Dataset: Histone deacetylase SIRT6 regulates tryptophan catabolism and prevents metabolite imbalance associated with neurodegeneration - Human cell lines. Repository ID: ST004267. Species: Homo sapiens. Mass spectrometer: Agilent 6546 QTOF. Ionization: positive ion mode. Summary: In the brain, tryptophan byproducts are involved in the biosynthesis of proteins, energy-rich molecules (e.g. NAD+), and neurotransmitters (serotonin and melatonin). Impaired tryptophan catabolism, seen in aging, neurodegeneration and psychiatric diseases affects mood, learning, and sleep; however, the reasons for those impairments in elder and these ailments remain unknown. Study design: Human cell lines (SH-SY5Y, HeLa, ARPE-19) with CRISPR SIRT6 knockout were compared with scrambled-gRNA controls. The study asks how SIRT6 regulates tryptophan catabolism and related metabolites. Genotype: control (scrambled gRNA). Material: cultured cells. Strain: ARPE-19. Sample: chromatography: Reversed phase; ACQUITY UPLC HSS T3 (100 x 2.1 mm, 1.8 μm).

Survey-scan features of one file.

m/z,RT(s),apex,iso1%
918.124,547,1.9e4,-
884.633,547,1.9e4,-
990.296,547,1.9e4,-
873.455,547,1.9e4,-
895.241,547,1.8e4,-
987.210,547,1.8e4,69
852.689,547,1.8e4,-
813.941,547,1.8e4,-
895.726,547,1.8e4,-
778.560,547,1.8e4,-
862.893,547,1.8e4,-
761.959,547,1.7e4,-
967.682,547,1.7e4,-
832.825,547,1.6e4,-
862.811,547,1.6e4,100
987.305,547,1.6e4,-
884.685,547,1.6e4,-
988.647,548,5.4e4,33
988.705,548,5.4e4,38
988.824,548,5.2e4,63
988.766,548,5.1e4,61
941.429,548,3.8e4,56
988.882,548,3.5e4,-
989.999,548,3.4e4,-
933.778,548,3.4e4,49
988.409,548,3.3e4,-
989.939,548,3.2e4,55
990.117,548,3.2e4,-
900.498,548,3.2e4,-
832.701,548,2.9e4,-
157.122,548,2.8e4,-
895.125,548,2.8e4,-
832.793,548,2.8e4,-
988.941,548,2.7e4,-
942.203,548,2.7e4,66
918.046,548,2.4e4,-
795.711,548,2.3e4,-
778.464,548,2.3e4,-
863.018,548,2.3e4,-
873.349,548,2.3e4,-
778.432,548,2.3e4,-
942.128,548,2.2e4,-
990.175,548,2.2e4,-
935.000,548,2.2e4,-
778.498,548,2.2e4,-
196.865,548,2.2e4,-
934.888,548,2.1e4,-
873.386,548,2.1e4,-
991.408,548,2.0e4,80
852.629,548,2.0e4,-
967.668,548,2.0e4,-
994.394,548,2.0e4,-
941.608,548,2.0e4,-
934.833,548,2.0e4,-
967.506,548,2.0e4,69
935.053,548,2.0e4,-
873.366,548,1.9e4,-
862.935,548,1.9e4,-
918.148,548,1.9e4,-
988.299,548,1.8e4,-
863.102,548,1.8e4,-
934.053,548,1.7e4,-
884.791,548,1.7e4,-
992.349,548,1.7e4,-
895.273,548,1.7e4,93
761.931,548,1.7e4,-
918.638,548,1.7e4,-
968.841,548,1.7e4,-
934.113,548,1.6e4,-
853.043,548,1.6e4,-
852.640,548,1.6e4,-
307.110,550,1.4e5,-
329.092,550,1.1e5,-
258.242,550,9.1e4,-
988.529,550,6.0e4,-
941.337,550,3.8e4,-
990.058,550,3.4e4,-
873.239,550,2.9e4,83
895.151,550,2.7e4,58
832.763,550,2.6e4,-
795.775,550,2.3e4,-
900.626,550,2.3e4,-
989.001,550,2.2e4,-
852.434,550,2.2e4,-
934.943,550,2.2e4,-
832.785,550,2.1e4,-
992.524,550,2.1e4,-
813.904,550,2.0e4,-
832.835,550,1.9e4,-
989.059,550,1.9e4,-
992.585,550,1.9e4,-
900.279,550,1.8e4,-
994.442,550,1.7e4,-
795.849,550,1.7e4,-
942.839,550,1.6e4,118
942.767,550,1.6e4,-
986.210,551,3.6e4,-
991.302,551,2.7e4,-
832.681,551,2.7e4,-
895.083,551,2.7e4,60
813.883,551,2.5e4,-
942.092,551,2.5e4,-
832.633,551,2.5e4,-
852.586,551,2.3e4,-
873.338,551,2.3e4,-
895.196,551,2.2e4,71
813.841,551,2.2e4,-
994.418,551,2.2e4,-
795.797,551,2.1e4,-
873.800,551,2.1e4,-
967.642,551,2.0e4,-
873.415,551,1.9e4,128
795.864,551,1.8e4,-
917.923,551,1.8e4,-
813.927,551,1.7e4,-
918.592,551,1.6e4,-
968.212,551,1.6e4,-
778.378,551,1.6e4,-
286.201,552,6.6e4,-
269.136,552,3.9e4,-
318.300,552,3.4e4,-
778.520,552,2.3e4,-
852.617,552,2.3e4,-
968.675,552,2.2e4,-
932.882,552,1.8e4,-
968.797,552,1.8e4,-
873.431,552,1.6e4,87
929.888,552,1.6e4,-
313.162,552,1.6e4,-
991.311,553,2.1e4,-
894.200,553,1.7e4,-
894.124,553,1.7e4,-
761.900,553,1.6e4,-
795.661,553,1.6e4,-
238.141,555,6.5e4,-
895.008,555,2.2e4,-
198.862,555,1.9e4,-
968.634,555,1.9e4,-
795.728,555,1.9e4,-
830.437,555,1.8e4,-
968.589,555,1.7e4,-
253.140,555,1.6e4,-
186.221,556,1.2e5,-
300.216,556,9.0e4,-
968.717,556,2.2e4,-
895.164,556,2.1e4,66
929.929,556,1.9e4,-
894.277,556,1.8e4,-
930.052,556,1.7e4,-
195.099,557,2.7e4,-
929.969,557,1.9e4,-
894.162,557,1.7e4,-
968.551,557,1.6e4,83
861.232,557,1.6e4,-
894.316,557,1.6e4,-
813.851,558,1.8e4,-
918.487,558,1.6e4,-
149.533,560,5.8e4,-
873.374,560,1.6e4,-
414.943,561,4.1e4,-
356.985,561,4.0e4,-
264.144,561,3.9e4,-
416.940,561,3.8e4,-
358.982,561,2.5e4,-
856.999,562,2.1e4,-
830.373,562,2.0e4,-
199.094,562,1.6e4,-
832.725,562,1.6e4,-
202.216,563,2.8e4,-
830.406,563,2.1e4,-
948.784,563,1.7e4,-
991.124,563,1.7e4,-
246.094,565,9.8e4,-
183.078,565,6.4e4,-
805.090,565,1.8e4,-
781.500,565,1.8e4,-
805.302,565,1.7e4,-
805.213,565,1.6e4,-
885.533,566,2.2e4,-
952.037,566,2.0e4,-
948.748,566,1.9e4,-
885.735,566,1.8e4,-
873.305,566,1.8e4,-
239.162,566,1.7e4,-
948.855,566,1.6e4,-
781.560,566,1.6e4,-
179.104,567,6.9e4,-
830.470,567,2.0e4,-
857.225,567,1.9e4,-
805.153,567,1.9e4,-
805.181,567,1.9e4,-
856.968,567,1.9e4,-
805.270,567,1.7e4,-
297.167,569,2.9e4,-
158.962,569,2.8e4,-
805.122,569,2.3e4,-
830.313,569,2.3e4,-
885.566,569,2.2e4,-
830.337,569,2.1e4,-
916.069,569,2.0e4,-
